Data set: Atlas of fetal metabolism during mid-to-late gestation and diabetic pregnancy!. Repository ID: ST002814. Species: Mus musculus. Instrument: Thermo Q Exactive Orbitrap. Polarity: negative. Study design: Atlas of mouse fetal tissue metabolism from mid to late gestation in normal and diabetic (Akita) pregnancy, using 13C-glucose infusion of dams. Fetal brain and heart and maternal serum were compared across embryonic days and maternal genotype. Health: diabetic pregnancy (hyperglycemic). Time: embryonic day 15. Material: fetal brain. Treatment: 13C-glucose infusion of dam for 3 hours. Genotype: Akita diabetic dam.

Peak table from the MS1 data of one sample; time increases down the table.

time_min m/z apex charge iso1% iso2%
7.14 756.152 1.4e5 - - -
7.14 249.038 1.3e5 - - -
7.14 125.964 1.1e5 - - -
7.14 207.989 1.1e5 - - -
7.14 369.110 9.4e4 - - -
7.14 294.028 8.8e4 - - -
7.14 249.074 7.6e4 - - -
7.14 286.977 7.4e4 - - -
7.14 370.113 7.0e4 - - -
7.14 272.999 6.7e4 - - -
7.14 270.028 6.3e4 - - -
7.14 438.147 5.9e4 - - -
7.14 302.099 5.4e4 - - -
7.19 87.007 2.3e5 - - -
7.19 167.996 2.0e5 - - -
7.19 106.979 1.4e5 - - -
7.19 126.039 1.3e5 - - -
7.19 376.031 1.3e5 - - -
7.19 373.124 1.3e5 - - -
7.19 149.985 1.0e5 - - -
7.19 128.006 1.0e5 - - -
7.19 253.013 9.8e4 - - -
7.19 78.957 8.8e4 - - -
7.19 253.021 7.4e4 - - -
7.19 499.069 6.7e4 - - -
7.19 126.998 6.4e4 - - -
7.19 103.030 5.6e4 - - -
7.23 315.049 2.4e5 - - -
7.23 248.915 2.1e5 - - -
7.23 112.986 1.9e5 - - -
7.23 880.147 1.8e5 - - -
7.23 637.194 1.8e5 - - -
7.23 632.115 1.8e5 - - -
7.23 88.016 1.6e5 - - -
7.23 299.100 1.4e5 - - -
7.23 242.079 1.4e5 - - -
7.23 96.976 1.0e5 - - -
7.23 309.120 9.4e4 - - -
7.23 423.094 9.0e4 - - -
7.23 197.974 5.8e4 - - -
7.23 102.037 4.1e4 - - -
7.28 362.076 2.4e5 - - -
7.28 761.187 2.2e5 - - -
7.28 366.083 1.7e5 - - -
7.28 886.201 1.2e5 - - -
7.28 334.044 1.1e5 - - -
7.28 368.097 1.1e5 - - -
7.28 236.004 9.9e4 - - -
7.28 123.933 8.5e4 - - -
7.33 88.061 2.9e5 - - -
7.33 277.058 2.5e5 - - -
7.33 145.041 2.3e5 - - -
7.33 432.127 2.2e5 1 32 -
7.33 130.055 2.1e5 - - -
7.33 88.041 2.0e5 - - -
7.33 130.065 1.9e5 - - -
7.33 402.163 1.8e5 - - -
7.33 425.053 1.5e5 - - -
7.33 353.095 1.4e5 - - -
7.33 183.028 9.6e4 - - -
7.33 89.036 9.4e4 - - -
7.33 319.077 8.1e4 - - -
7.33 278.998 7.6e4 - - -
7.33 116.034 7.1e4 - - -
7.33 173.991 6.8e4 - - -
7.33 311.061 5.8e4 - - -
7.33 130.013 5.7e4 - - -
7.33 173.044 4.7e4 - - -
7.38 131.058 2.9e5 - - -
7.38 102.018 2.7e5 - - -
7.38 113.034 2.6e5 - - -
7.38 313.134 2.5e5 1 31 -
7.38 112.986 2.5e5 - - -
7.38 228.080 2.5e5 - - -
7.38 88.029 2.5e5 - - -
7.38 392.200 2.4e5 - - -
7.38 145.079 2.4e5 1 18 17
7.38 145.106 2.3e5 - - -
7.38 145.054 2.0e5 - - -
7.38 562.176 1.7e5 - - -
7.38 143.033 1.7e5 - - -
7.38 150.077 1.5e5 - - -
7.38 114.026 1.4e5 - - -
7.38 131.033 1.4e5 - - -
7.38 304.078 1.2e5 - - -
7.38 321.104 1.2e5 - - -
7.38 667.117 9.7e4 - - -
7.38 292.058 9.4e4 - - -
7.38 382.061 9.0e4 - - -
7.38 322.088 8.7e4 - - -
7.38 283.113 8.4e4 - - -
7.38 278.137 5.8e4 - - -
7.38 88.028 5.2e4 - - -
7.43 175.008 2.9e5 - - -
7.43 175.035 2.7e5 - - -
7.43 276.130 2.6e5 - - -
7.43 125.016 2.4e5 - - -
7.43 152.043 2.4e5 - - -
7.43 118.039 2.3e5 - - -
7.43 299.031 2.2e5 - - -
7.43 325.124 2.1e5 - - -
7.43 130.065 2.0e5 - - -
7.43 105.036 2.0e5 - - -
7.43 337.088 1.7e5 - - -
7.43 167.064 1.7e5 - - -
7.43 181.062 1.6e5 - - -
7.43 123.047 1.4e5 - - -
7.43 74.022 1.4e5 - - -
7.43 182.065 1.3e5 - - -
7.43 366.066 1.3e5 - - -
7.43 115.030 1.1e5 - - -
7.43 407.199 1.1e5 - - -
7.43 341.149 1.1e5 - - -
7.43 73.568 1.1e5 - - -
7.43 315.141 9.8e4 - - -
7.43 270.064 9.6e4 - - -
7.43 322.020 9.3e4 - - -
7.43 522.086 9.2e4 - - -
7.43 125.034 8.7e4 - - -
7.43 236.076 8.6e4 - - -
7.43 85.999 7.4e4 - - -
7.43 413.155 6.8e4 - - -
7.43 328.134 6.2e4 - - -
7.43 241.010 5.5e4 - - -
7.43 95.012 5.1e4 - - -
7.43 73.567 5.1e4 - - -
7.43 87.764 4.4e4 - - -
7.48 175.053 2.8e5 - - -
7.48 130.021 2.8e5 - - -
7.48 145.080 2.7e5 1 16 15
7.48 145.042 2.4e5 - - -
7.48 146.058 2.2e5 - - -
7.48 180.058 1.9e5 - - -
7.48 238.019 1.8e5 - - -
7.48 128.053 1.7e5 - - -
7.48 121.039 1.3e5 - - -
7.48 102.026 1.3e5 - - -
7.48 376.100 1.3e5 - - -
7.48 327.131 1.1e5 - - -
7.48 331.144 1.1e5 - - -
7.48 326.128 1.1e5 - - -
7.48 350.987 9.3e4 - - -
7.48 120.037 7.8e4 - - -
7.48 201.020 7.7e4 - - -
7.48 134.046 5.7e4 - - -
7.48 377.103 5.7e4 - - -
7.48 72.992 3.9e4 - - -
7.53 378.071 2.2e5 - - -
7.53 175.038 1.8e5 - - -
7.53 365.134 1.4e5 - - -
7.53 278.033 1.2e5 - - -
7.53 83.012 1.1e5 - - -
7.53 167.042 1.0e5 - - -
7.53 383.099 8.9e4 - - -
7.53 242.097 5.2e4 - - -
7.58 411.073 2.3e5 1 32 -
7.58 382.549 2.3e5 - - -
7.58 471.103 2.0e5 - - -
7.58 401.056 1.8e5 - - -
7.58 220.072 1.7e5 - - -
7.58 188.102 1.5e5 - - -
7.58 253.001 1.4e5 - - -
7.58 182.897 9.6e4 - - -
7.58 417.093 9.1e4 - - -
7.58 321.129 8.6e4 - - -
7.58 184.893 3.8e4 - - -
7.63 482.107 2.5e5 - - -
7.63 375.036 2.0e5 - - -
7.63 221.076 1.8e5 - - -
7.63 219.069 1.5e5 - - -
7.63 766.106 1.4e5 - - -
7.63 306.214 1.3e5 - - -
7.63 393.047 1.2e5 - - -
7.63 481.099 1.2e5 - - -
7.63 182.937 1.2e5 - - -
7.63 254.697 1.2e5 - - -
7.63 196.027 8.2e4 - - -
7.63 394.098 8.1e4 - - -
7.63 222.079 7.0e4 - - -
7.63 339.062 6.7e4 - - -
7.63 172.957 6.7e4 - - -
7.63 265.019 6.1e4 - - -
7.68 593.142 2.8e5 1 49 -
7.68 468.110 2.2e5 - - -
7.68 306.016 2.0e5 - - -
7.68 306.057 1.8e5 - - -
7.68 264.108 1.8e5 - - -
7.68 613.158 1.8e5 1 33 -
7.68 146.024 1.5e5 - - -
7.68 305.933 1.4e5 - - -
7.68 328.057 1.4e5 - - -
7.68 599.162 1.3e5 - - -
7.68 130.999 1.1e5 - - -
7.68 595.148 9.1e4 - - -
7.68 306.061 9.1e4 - - -
7.68 135.539 9.0e4 - - -
7.68 465.100 7.9e4 - - -
7.68 339.083 6.6e4 - - -
7.68 285.931 6.5e4 - - -
7.68 76.519 6.0e4 - - -
7.68 308.041 5.6e4 - - -
7.68 324.093 4.2e4 - - -
7.68 353.072 3.8e4 - - -
7.68 105.934 3.7e4 - - -
7.73 521.130 2.3e5 1 26 -
7.73 337.076 2.2e5 - - -
7.73 313.127 2.1e5 - - -
7.73 324.083 1.7e5 1 36 -
7.73 145.997 1.7e5 - - -
7.73 323.080 1.7e5 - - -
7.73 272.088 1.6e5 - - -
7.73 263.008 1.4e5 - - -
7.73 146.052 1.4e5 - - -
7.73 444.170 1.4e5 - - -
7.73 281.044 1.3e5 - - -
7.73 328.127 1.2e5 - - -
7.73 148.044 9.5e4 - - -
7.73 290.062 8.6e4 - - -
7.73 153.531 7.3e4 - - -
7.73 358.090 6.9e4 - - -
7.73 96.956 6.8e4 - - -
7.73 276.109 6.5e4 - - -
7.73 295.093 5.1e4 - - -
7.73 302.054 3.6e4 - - -
7.73 293.071 3.4e4 - - -
7.78 307.114 2.2e5 - - -
7.78 340.078 1.7e5 1 34 -
7.78 339.074 1.4e5 - - -
7.78 96.978 1.3e5 - - -
7.78 191.065 1.2e5 - - -
7.78 244.019 1.0e5 - - -
7.78 214.082 9.8e4 - - -
7.78 192.069 8.8e4 - - -
7.78 286.114 8.4e4 - - -
7.78 326.108 5.8e4 - - -
7.78 322.068 5.4e4 - - -
7.78 144.065 5.3e4 - - -
7.78 152.000 5.2e4 - - -
7.78 140.010 4.3e4 - - -
7.78 157.049 3.4e4 - - -
7.82 148.031 2.7e5 - - -
7.82 146.050 2.1e5 - - -
7.82 96.958 2.0e5 - - -
7.82 96.942 1.4e5 - - -
7.82 148.003 1.4e5 - - -
7.82 244.101 1.4e5 - - -
7.82 147.000 1.2e5 - - -
7.82 361.100 1.0e5 - - -
7.82 148.100 8.0e4 - - -
7.82 149.035 7.4e4 - - -
7.82 363.107 7.2e4 - - -
7.82 99.044 5.6e4 - - -
7.82 236.030 5.2e4 - - -
7.82 217.058 4.8e4 - - -
7.82 106.068 4.7e4 - - -
7.82 182.031 4.2e4 - - -
7.82 149.005 4.0e4 - - -
7.87 105.065 2.5e5 - - -
7.87 228.063 2.5e5 - - -
7.87 96.994 2.4e5 - - -
7.87 244.160 2.4e5 - - -
7.87 475.144 2.1e5 - - -
7.87 243.958 1.6e5 - - -
7.87 146.037 1.5e5 - - -
7.87 247.092 1.5e5 - - -
7.87 146.020 1.2e5 - - -
7.87 96.971 1.2e5 - - -
7.87 180.951 1.1e5 - - -
7.87 183.030 1.0e5 - - -
7.87 214.131 9.7e4 - - -
7.87 478.170 9.6e4 1 50 -
7.87 146.032 9.3e4 - - -
7.87 170.033 9.2e4 - - -
7.87 146.069 8.6e4 - - -
7.87 472.134 8.5e4 - - -
7.87 146.035 8.2e4 - - -
7.87 695.241 8.2e4 - - -
7.87 293.098 8.0e4 - - -
7.87 242.079 7.7e4 - - -
7.87 295.104 7.4e4 - - -
7.87 204.050 7.3e4 - - -
7.87 244.006 6.1e4 - - -
7.87 544.165 5.4e4 - - -
7.87 96.955 5.3e4 - - -
7.87 294.101 5.2e4 - - -
7.87 287.100 4.9e4 - - -
7.87 317.087 4.0e4 - - -
7.87 182.929 3.8e4 - - -
7.87 151.011 3.2e4 - - -
7.87 152.994 3.0e4 - - -
7.92 174.007 2.0e5 - - -
7.92 168.027 1.9e5 - - -
7.92 148.045 1.9e5 - - -
7.92 98.972 1.8e5 - - -
7.92 333.124 1.4e5 - - -
7.92 548.189 1.4e5 - - -
7.92 226.047 1.4e5 - - -
7.92 294.050 1.3e5 - - -
7.92 133.051 1.2e5 - - -
7.92 154.026 1.1e5 - - -
7.92 245.055 1.1e5 - - -
7.92 174.060 9.7e4 - - -
7.92 136.041 9.0e4 - - -
7.92 661.235 7.8e4 - - -
7.92 169.030 7.7e4 - - -
7.92 659.229 7.2e4 - - -
7.92 250.092 7.2e4 - - -
7.92 476.163 7.0e4 - - -
7.92 477.166 6.9e4 - - -
7.92 512.176 6.8e4 - - -
7.92 148.059 6.5e4 - - -
7.92 662.238 5.9e4 - - -
7.92 146.029 5.8e4 - - -
7.92 167.034 5.4e4 - - -
7.92 337.127 5.3e4 - - -
7.92 147.072 5.2e4 - - -
7.92 266.040 4.9e4 - - -
7.92 349.119 4.5e4 - - -
7.97 146.093 1.8e5 - - -
7.97 244.097 1.2e5 - - -
7.97 343.089 1.1e5 - - -
7.97 174.022 1.1e5 - - -
7.97 267.072 5.7e4 - - -
7.97 423.028 4.5e4 - - -
7.97 308.062 3.8e4 - - -
8.02 334.124 2.5e5 1 16 -
8.02 174.009 2.1e5 - - -
8.02 174.026 2.0e5 - - -
8.02 272.053 1.6e5 - - -
8.02 357.153 9.2e4 - - -
8.02 343.126 7.4e4 - - -
8.02 182.899 7.3e4 - - -
8.02 382.099 6.1e4 - - -
8.02 317.102 5.7e4 - - -
8.02 217.082 4.5e4 - - -
8.02 374.084 4.0e4 - - -
8.02 213.015 3.7e4 - - -
8.02 96.959 3.6e4 - - -
8.02 352.096 3.2e4 - - -
8.02 304.114 3.2e4 - - -
8.02 157.060 3.0e4 - - -
8.02 100.039 2.2e4 - - -
8.08 357.105 2.8e5 - - -
8.08 315.095 2.3e5 - - -
8.08 131.988 9.6e4 - - -
8.08 316.099 8.4e4 - - -
8.08 304.078 7.3e4 - - -
8.08 142.049 5.4e4 - - -
8.08 269.088 3.7e4 - - -
8.08 102.063 3.0e4 - - -
8.08 132.991 2.4e4 - - -
8.13 174.072 2.4e5 - - -
8.13 174.056 1.7e5 - - -
8.13 174.027 1.6e5 - - -
8.13 196.021 1.1e5 - - -
8.13 532.153 9.3e4 - - -
8.13 397.128 8.9e4 - - -
8.13 117.009 3.0e4 - - -
8.13 392.095 2.5e4 - - -
8.13 237.090 2.2e4 - - -
8.13 281.248 1.8e4 - - -
8.18 131.033 1.4e5 - - -
8.18 329.059 7.2e4 - - -
8.18 283.097 6.2e4 - - -
8.18 284.267 4.6e4 - - -
8.18 268.085 4.5e4 - - -
8.18 116.045 3.9e4 - - -
8.18 243.097 3.8e4 - - -
8.18 287.049 3.7e4 - - -
8.18 296.081 2.9e4 - - -
8.18 247.038 2.2e4 - - -
8.18 133.017 2.1e4 - - -
8.18 86.023 2.0e4 - - -
8.23 273.037 2.8e5 - - -
8.23 306.050 1.1e5 - - -
8.23 354.071 9.1e4 - - -
8.23 154.011 8.3e4 - - -
8.23 159.028 7.1e4 - - -
8.23 191.009 5.1e4 - - -
8.23 190.948 5.0e4 - - -
8.23 308.098 4.2e4 - - -
8.23 304.060 3.8e4 - - -
8.23 368.035 3.6e4 - - -
8.23 218.029 3.3e4 - - -
8.23 170.979 2.8e4 - - -
8.23 498.102 2.0e4 - - -
8.28 349.063 2.7e5 - - -
8.28 304.043 2.3e5 - - -
8.28 305.046 1.1e5 - - -
8.28 162.039 1.0e5 - - -
8.28 307.053 9.7e4 1 28 -
8.28 182.956 7.7e4 - - -
8.28 248.983 7.7e4 - - -
8.28 558.062 7.5e4 - - -
8.28 274.104 7.2e4 - - -
8.28 478.088 7.2e4 - - -
8.28 162.022 6.5e4 - - -
8.28 260.022 6.0e4 - - -
8.28 549.098 5.8e4 - - -
8.28 468.128 4.4e4 - - -
